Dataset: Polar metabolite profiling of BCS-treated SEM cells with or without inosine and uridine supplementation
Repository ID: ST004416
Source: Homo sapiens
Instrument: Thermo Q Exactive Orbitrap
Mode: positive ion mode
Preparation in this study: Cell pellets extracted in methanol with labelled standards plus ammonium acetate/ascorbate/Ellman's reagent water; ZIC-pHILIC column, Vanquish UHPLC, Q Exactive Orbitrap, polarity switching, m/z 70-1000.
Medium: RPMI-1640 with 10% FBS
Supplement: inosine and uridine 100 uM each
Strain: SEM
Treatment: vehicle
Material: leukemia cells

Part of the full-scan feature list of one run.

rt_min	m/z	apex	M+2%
9.31	450.053	9.7e4	-
9.31	796.619	7.4e4	-
9.33	146.045	4.4e5	-
9.33	451.050	4.2e5	-
9.33	446.094	3.8e5	-
9.33	249.000	2.3e5	-
9.33	235.056	2.3e5	-
9.33	245.065	2.2e5	-
9.33	349.054	1.9e5	-
9.33	251.041	1.7e5	-
9.33	249.060	1.4e5	-
9.33	193.034	1.3e5	-
9.33	353.107	1.1e5	-
9.33	337.000	9.7e4	-
9.35	184.008	5.2e5	-
9.35	291.082	4.1e5	-
9.35	132.029	2.9e5	-
9.35	450.018	2.6e5	-
9.35	472.130	2.4e5	-
9.35	164.055	2.0e5	-
9.35	473.032	1.4e5	-
9.35	200.056	1.3e5	-
9.35	380.118	1.1e5	-
9.35	758.567	1.1e5	-
9.37	428.083	6.3e5	-
9.37	128.034	4.5e5	-
9.37	234.030	4.4e5	-
9.37	241.031	2.0e5	-
9.37	194.085	1.8e5	-
9.37	270.058	1.6e5	-
9.37	407.081	9.5e4	-
9.37	253.067	8.6e4	-
9.39	402.087	2.2e5	-
9.39	184.057	2.2e5	-
9.39	243.050	1.7e5	-
9.39	427.087	1.7e5	-
9.39	91.054	1.2e5	-
9.39	207.061	1.2e5	-
9.39	415.028	1.2e5	-
9.39	103.058	9.9e4	-
9.39	350.326	9.6e4	-
9.39	172.116	9.4e4	-
9.39	290.240	8.5e4	-
9.39	130.086	7.7e4	-
9.41	112.039	6.3e5	-
9.41	204.050	3.1e5	-
9.41	407.043	2.4e5	-
9.41	215.066	2.1e5	-
9.41	304.065	2.1e5	-
9.41	188.092	1.5e5	-
9.41	174.998	1.4e5	-
9.41	218.066	1.1e5	-
9.41	237.196	1.0e5	-
9.41	429.063	1.0e5	-
9.41	733.555	8.0e4	-
9.41	85.048	8.0e4	-
9.41	127.050	7.6e4	-
9.41	518.257	7.0e4	-
9.43	232.081	5.4e5	-
9.43	322.076	3.8e5	-
9.43	319.077	3.1e5	-
9.43	350.071	2.7e5	-
9.43	239.066	2.2e5	-
9.43	449.090	1.1e5	-
9.43	367.073	1.0e5	-
9.43	152.034	9.8e4	-
9.43	271.027	8.5e4	-
9.43	83.085	7.5e4	-
9.45	226.056	6.2e5	-
9.45	288.071	2.4e5	-
9.45	449.034	1.5e5	-
9.45	212.056	1.2e5	-
9.45	174.113	7.3e4	-
9.45	143.045	7.2e4	-
9.45	774.598	6.4e4	-
9.47	221.077	4.2e5	-
9.47	335.097	1.6e5	-
9.47	273.071	1.3e5	-
9.47	444.079	1.3e5	-
9.47	233.015	1.1e5	-
9.47	332.045	1.1e5	-
9.49	477.085	2.9e5	-
9.49	236.076	2.3e5	-
9.49	318.080	9.6e4	-
9.51	262.103	2.3e5	-
9.51	390.064	1.9e5	-
9.51	187.021	1.7e5	-
9.51	167.034	8.2e4	-
9.51	166.086	7.9e4	-
9.53	358.097	6.2e5	-
9.53	339.345	5.5e5	-
9.53	354.336	4.2e5	-
9.53	722.508	1.8e5	-
9.53	414.077	1.1e5	-
9.53	614.483	9.7e4	-
9.53	202.071	8.8e4	-
9.53	681.482	8.6e4	-
9.53	548.504	8.2e4	-
9.53	173.133	6.8e4	-
9.54	209.003	2.6e5	-
